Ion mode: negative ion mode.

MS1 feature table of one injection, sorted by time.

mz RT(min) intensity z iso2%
688.061 1.45 1.1e1 - -
749.043 1.45 4.1e1 - -
665.094 1.45 3.0e1 - -
635.146 1.45 1.1e1 - -
171.076 1.45 7.2e0 - -
952.920 1.45 7.1e0 - -
705.033 1.46 5.5e1 1 39
637.116 1.46 5.3e1 - -
764.040 1.46 4.2e1 - -
801.990 1.46 2.7e1 - -
328.055 1.46 2.7e1 - -
664.065 1.46 2.1e1 - -
228.102 1.46 1.3e1 - -
1058.120 1.46 1.3e1 - -
1094.086 1.46 1.2e1 - -
699.080 1.46 1.1e1 - -
883.960 1.46 6.1e0 - -
160.006 1.47 5.3e1 - -
695.123 1.47 4.9e1 - -
338.068 1.47 4.8e1 - -
669.070 1.47 4.6e1 - -
705.046 1.47 4.5e1 - -
404.045 1.47 3.1e1 - -
1056.131 1.47 2.9e1 - -
721.006 1.47 2.3e1 - -
525.943 1.47 1.9e1 - -
179.045 1.48 6.5e1 - -
456.960 1.48 4.6e1 - -
354.059 1.48 2.9e1 - -
736.071 1.48 2.3e1 - -
177.030 1.48 1.9e1 - -
717.093 1.48 1.8e1 - -
1027.093 1.48 1.4e1 - -
1057.105 1.48 1.2e1 - -
327.000 1.48 9.8e0 - -
735.077 1.49 6.5e1 - -
314.999 1.49 3.5e1 - -
773.039 1.49 1.6e1 - -
662.092 1.49 1.5e1 - -
1059.090 1.49 9.1e0 - -
144.050 1.49 9.1e0 - -
832.960 1.49 8.0e0 - -
127.053 1.49 7.1e0 - -
750.035 1.50 3.1e1 - -
825.968 1.50 9.2e0 - -
777.091 1.51 2.3e1 - -
970.176 1.51 1.3e1 - -
753.039 1.51 1.0e1 - -
787.018 1.51 5.3e1 - -
847.131 1.51 1.9e1 - -
259.009 1.52 4.4e1 - -
467.990 1.52 2.4e1 - -
183.012 1.52 1.5e1 - -
343.908 1.52 9.1e0 - -
867.957 1.52 8.1e0 - -
1051.135 1.54 3.3e1 - -
116.927 1.55 2.7e1 - -
247.840 1.55 2.2e1 - -
226.881 1.55 1.2e1 - -
332.005 1.56 2.9e1 - -
152.896 1.56 2.5e1 - -
611.131 1.58 1.7e1 - -
362.017 1.58 1.4e1 - -
819.039 1.58 1.1e1 - -
771.035 1.59 1.7e1 - -
186.855 1.59 9.1e0 - -
508.906 1.59 6.1e0 - -
151.892 1.60 9.1e0 - -
168.888 1.60 7.8e0 - -
565.031 1.61 3.9e1 - -
345.913 1.62 3.5e1 - -
456.943 1.62 3.4e1 - -
372.040 1.62 2.7e1 - -
486.957 1.62 3.1e1 - -
832.000 1.62 1.5e1 - -
534.954 1.62 1.0e1 - -
135.971 1.63 3.1e1 - -
555.020 1.63 1.6e1 - -
152.894 1.64 2.4e1 - -
524.921 1.64 1.5e1 - -
867.933 1.64 9.1e0 - -
195.035 1.65 2.8e1 - -
770.035 1.65 2.0e1 - -
343.903 1.65 1.7e1 - -
928.952 1.65 9.1e0 - -
128.933 1.65 6.3e0 - -
747.071 1.66 1.9e1 - -
102.946 1.66 7.1e0 - -
799.067 1.67 3.6e1 - -
833.010 1.67 1.6e1 - -
357.793 1.67 1.3e1 - -
755.009 1.67 6.1e1 - -
137.005 1.67 3.7e1 - -
526.942 1.68 4.1e1 - -
116.925 1.68 2.8e1 - -
802.992 1.68 1.6e1 - -
301.002 1.68 9.9e0 - -
526.953 1.69 4.4e1 - -
196.958 1.69 2.1e1 - -
769.034 1.70 4.5e1 - -
170.944 1.70 1.2e1 - -
1193.034 1.70 1.2e1 - -
344.903 1.70 1.2e1 - -
183.015 1.70 1.2e1 - -
739.020 1.70 8.1e0 - -
102.946 1.70 7.1e0 - -
128.035 1.71 4.4e1 - -
541.989 1.71 4.0e1 - -
771.032 1.71 3.1e1 - -
756.994 1.71 2.0e1 - -
523.964 1.71 1.9e1 - -
170.934 1.71 1.2e1 - -
541.043 1.71 7.1e0 - -
777.074 1.72 4.5e1 - -
266.888 1.72 4.4e1 - -
210.003 1.72 2.3e1 - -
168.893 1.72 1.1e1 - -
179.882 1.72 9.3e0 - -
440.952 1.73 3.4e1 - -
146.029 1.73 2.4e1 - -
832.996 1.73 2.2e1 - -
927.964 1.73 1.8e1 - -
1191.038 1.73 1.2e1 - -
482.897 1.73 8.1e0 - -
777.074 1.73 4.5e1 - -
135.968 1.73 4.4e1 - -
1220.056 1.73 4.4e1 - -
1221.034 1.73 3.1e1 1 -
430.006 1.73 1.7e1 - -
128.925 1.73 1.1e1 - -
801.036 1.74 6.2e1 - -
486.946 1.74 5.2e1 - -
467.994 1.74 4.7e1 - -
1189.050 1.74 2.5e1 - -
388.505 1.74 1.5e1 - -
386.018 1.74 1.4e1 - -
160.891 1.75 6.1e0 - -
225.982 1.76 1.0e1 - -
664.036 1.78 7.1e0 - -
665.046 1.78 9.1e0 - -
631.166 1.79 3.1e1 - -
144.064 1.81 6.1e0 - -
436.037 1.83 4.9e1 - -
587.174 1.83 1.6e1 - -
598.173 1.83 1.3e1 - -
103.923 1.83 1.0e1 - -
437.053 1.84 1.1e1 - -
1207.347 1.84 9.6e0 - -
120.994 1.84 2.5e1 - -
331.130 1.84 2.3e1 - -
115.917 1.84 7.1e0 - -
352.007 1.85 3.7e1 - -
341.105 1.85 1.7e1 - -
102.943 1.85 9.1e0 - -
468.089 1.86 6.2e1 - -
307.016 1.86 1.6e1 - -
309.117 1.88 3.3e1 - -
180.068 1.89 4.7e1 - -
306.076 1.89 4.3e1 - -
617.960 1.89 6.1e0 - -
649.090 1.89 6.2e1 - -
631.164 1.89 3.3e1 - -
565.045 1.89 2.4e1 - -
809.261 1.89 2.3e1 - -
143.043 1.89 7.1e0 - -
318.077 1.90 3.9e1 - -
791.250 1.90 1.6e1 - -
102.951 1.90 1.0e1 - -
371.999 1.90 9.9e0 - -
907.233 1.91 1.1e1 - -
1097.328 1.92 6.1e0 - -
872.228 1.92 6.1e0 - -
326.110 1.93 4.5e1 - -
779.192 1.93 2.0e1 - -
386.061 1.93 1.3e1 - -
173.869 1.93 6.1e0 - -
103.919 1.94 1.1e1 - -
146.933 1.94 1.0e1 - -
1241.395 1.95 3.0e1 - -
667.044 1.96 1.2e1 - -
436.038 1.96 1.1e1 - -
179.056 1.96 8.1e0 - -
130.086 1.97 2.8e1 - -
161.046 1.97 1.6e1 - -
629.204 1.97 9.1e0 - -
137.009 1.98 5.0e1 - -
260.026 1.98 1.4e1 - -
1547.521 1.99 1.2e1 - -
100.932 2.00 8.8e0 - -
1007.803 2.00 1.0e1 - -
386.051 2.01 4.6e1 - -
102.949 2.01 1.8e1 - -
113.020 2.02 1.0e1 - -
390.031 2.02 1.0e1 - -
146.940 2.02 7.2e0 - -
174.880 2.02 6.1e0 - -
133.047 2.03 1.8e1 - -
1314.859 2.04 1.0e1 - -
677.201 2.04 6.1e0 - -
941.286 2.05 3.0e1 - -
